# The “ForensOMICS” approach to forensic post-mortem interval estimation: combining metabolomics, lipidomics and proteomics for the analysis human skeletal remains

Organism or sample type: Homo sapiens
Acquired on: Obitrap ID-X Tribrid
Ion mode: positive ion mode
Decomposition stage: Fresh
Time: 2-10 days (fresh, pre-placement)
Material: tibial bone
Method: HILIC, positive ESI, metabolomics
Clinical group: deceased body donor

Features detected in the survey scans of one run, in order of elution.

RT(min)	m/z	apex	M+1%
3.27	230.2105	9.9e4	-
3.27	414.1738	8.3e4	-
3.27	392.1921	7.6e4	-
3.27	375.1655	6.2e4	-
3.28	449.2108	3.6e5	21
3.28	475.2174	1.9e5	24
3.28	495.2910	5.8e4	-
3.28	280.1270	5.6e4	-
3.29	342.2114	1.6e5	-
3.29	338.1311	1.2e5	-
3.29	286.1862	6.4e4	-
3.29	272.1706	5.6e4	-
3.30	316.1492	1.2e5	-
3.30	164.1176	1.1e5	-
3.30	243.1806	9.4e4	-
3.30	131.0810	9.1e4	-
3.30	414.1976	7.4e4	-
3.31	224.0999	2.5e5	-
3.31	248.0997	2.0e5	-
3.31	226.1178	1.6e5	-
3.31	115.0861	1.5e5	-
3.31	308.1570	1.5e5	-
3.31	157.0966	1.4e5	-
3.31	436.1792	9.2e4	-
3.31	209.1387	6.4e4	-
3.31	202.1180	6.4e4	-
3.32	295.1388	6.2e4	-
3.33	122.0959	7.5e4	-
3.34	321.1523	2.7e5	-
3.34	505.8897	2.5e5	-
3.34	836.0845	2.3e5	-
3.34	816.6378	1.9e5	-
3.34	282.1436	1.7e5	-
3.34	299.1703	1.6e5	-
3.34	821.5678	1.5e5	-
3.34	198.1230	1.3e5	-
3.34	721.5046	1.2e5	48
3.34	240.2313	1.2e5	-
3.34	357.2238	1.2e5	-
3.34	412.2182	1.1e5	-
3.34	206.0916	1.1e5	-
3.34	306.1436	1.1e5	-
3.34	351.1634	1.1e5	-
3.34	128.1177	1.1e5	-
3.34	469.3596	1.1e5	-
3.34	583.4085	1.1e5	-
3.34	844.0818	1.0e5	-
3.34	744.5808	9.5e4	-
3.34	235.1169	8.5e4	-
3.34	877.6616	8.3e4	-
3.34	793.0620	8.3e4	-
3.34	264.0946	8.2e4	-
3.34	467.3000	8.1e4	-
3.34	312.1542	7.7e4	-
3.34	410.2027	7.7e4	-
3.34	729.5891	7.6e4	-
3.34	209.0912	7.6e4	-
3.34	207.1221	7.3e4	-
3.34	923.6354	6.9e4	-
3.34	225.1225	6.4e4	-
3.34	887.6059	6.1e4	-
3.34	181.1078	6.0e4	-
3.34	327.3804	5.6e4	-
3.34	311.1804	5.6e4	-
3.35	638.4006	1.3e5	41
3.35	327.1652	1.0e5	-
3.35	598.0835	7.3e4	-
3.35	680.4773	7.1e4	-
3.35	291.0830	5.7e4	-
3.35	197.1277	5.6e4	-
3.36	185.0914	2.8e5	12
3.36	770.5471	2.5e5	-
3.36	142.1221	1.7e5	-
3.36	553.7229	1.4e5	-
3.36	549.0604	1.4e5	-
3.36	592.7519	1.4e5	-
3.36	526.4296	1.2e5	-
3.36	173.4611	1.2e5	-
3.36	339.1652	1.1e5	-
3.36	270.1537	1.1e5	-
3.36	727.0227	1.0e5	-
3.36	778.5449	9.0e4	-
3.36	636.4435	8.0e4	-
3.36	371.2394	7.7e4	-
3.36	568.4763	7.0e4	-
3.36	650.3940	6.5e4	-
3.36	261.1258	6.2e4	-
3.37	335.1688	1.3e5	-
3.37	542.3283	8.9e4	-
3.37	144.1013	6.6e4	-
3.38	128.0701	2.3e5	-
3.38	355.1604	1.5e5	-
3.38	377.1427	1.0e5	-
3.38	349.1479	9.3e4	-
3.38	257.1122	6.8e4	-
3.38	866.0949	6.6e4	-
3.38	419.1892	6.0e4	-
3.40	309.1524	1.4e5	-
3.40	287.1703	6.4e4	-
3.41	270.1438	2.1e5	-
3.41	209.1012	1.8e5	-
3.41	149.1067	1.8e5	-
3.41	455.2603	1.6e5	-
3.41	384.2236	1.6e5	-
3.41	397.2072	1.6e5	-
3.41	734.5189	1.5e5	-
3.41	406.2053	1.2e5	-
3.41	254.1588	1.2e5	-
3.41	137.1068	1.1e5	-
3.41	102.1273	1.1e5	-
3.41	286.1864	1.1e5	-
3.41	458.2598	1.0e5	-
3.41	268.0894	1.0e5	-
3.41	342.1651	8.8e4	-
3.41	597.7491	8.7e4	-
3.41	252.0947	8.5e4	-
3.41	426.2339	8.2e4	-
3.41	340.1857	7.8e4	-
3.41	298.1751	7.0e4	-
3.41	246.1076	6.9e4	-
3.41	184.0961	6.4e4	-
3.41	429.2447	6.3e4	-
3.41	443.2603	6.0e4	-
3.41	271.1755	6.0e4	-
3.41	185.1277	5.7e4	-
3.42	115.0861	3.5e5	-
3.43	154.0969	8.6e4	-
3.44	231.1694	1.3e5	-
3.45	272.1594	2.6e5	15
3.45	294.1414	2.2e5	-
3.45	255.1330	1.0e5	-
3.45	350.1313	9.8e4	-
3.45	636.3848	7.4e4	-
3.47	118.1221	3.3e5	-
3.47	328.1491	1.7e5	-
3.47	184.1073	1.4e5	-
3.47	131.0809	1.3e5	-
3.47	230.2105	1.1e5	-
3.47	170.0917	6.9e4	-
3.47	655.8780	6.7e4	-
3.47	498.2546	5.6e4	-
3.48	102.0545	2.6e5	-
3.48	142.0968	2.3e5	-
3.48	229.0981	2.0e5	-
3.48	453.3424	1.8e5	29
3.48	114.0544	1.6e5	-
3.48	167.0808	1.5e5	-
3.48	153.0628	1.4e5	-
3.48	491.8743	1.2e5	-
3.48	251.0800	1.2e5	-
3.48	270.1073	1.2e5	-
3.48	265.1171	1.1e5	-
3.48	287.1590	1.1e5	-
3.48	238.1176	1.1e5	-
3.48	324.1154	1.0e5	-
3.48	127.1224	9.6e4	-
3.48	373.2075	9.3e4	-
3.48	524.7068	7.6e4	-
3.48	319.1363	7.1e4	-
3.48	514.3886	7.1e4	-
3.48	121.0390	7.1e4	-
3.48	521.3333	6.9e4	-
3.48	287.0991	6.9e4	-
3.48	520.2357	6.8e4	-
3.48	555.3117	6.6e4	-
3.48	572.9316	5.6e4	-
3.49	130.1221	6.2e4	-
3.51	321.1521	2.7e5	-
3.51	152.0812	2.1e5	-
3.51	177.0763	1.9e5	-
3.51	254.1488	1.3e5	-
3.51	302.1335	1.0e5	-
3.51	337.1857	8.1e4	-
3.51	280.1278	8.1e4	-
3.51	129.1016	7.6e4	-
3.51	333.1156	6.3e4	-
3.51	452.3208	6.1e4	-
3.52	276.1695	2.1e5	-
3.52	138.0655	2.1e5	-
3.52	311.1337	1.6e5	-
3.52	528.3120	1.5e5	-
3.52	113.1067	1.3e5	-
3.52	477.3084	1.1e5	-
3.52	511.2858	1.1e5	-
3.52	616.9570	1.1e5	-
3.52	389.2567	1.0e5	-
3.52	771.0487	9.5e4	-
3.52	168.1124	8.7e4	-
3.52	318.1435	7.2e4	-
3.52	227.1017	6.6e4	-
3.52	384.1871	6.5e4	-
3.52	496.4192	6.1e4	-
3.52	865.5931	5.9e4	-
3.52	325.1492	5.8e4	-
3.52	607.7617	5.6e4	-
3.53	756.0299	2.5e5	-
3.53	835.5831	2.1e5	-
3.53	483.3751	1.6e5	-
3.53	534.0505	1.3e5	-
3.53	343.1601	1.1e5	-
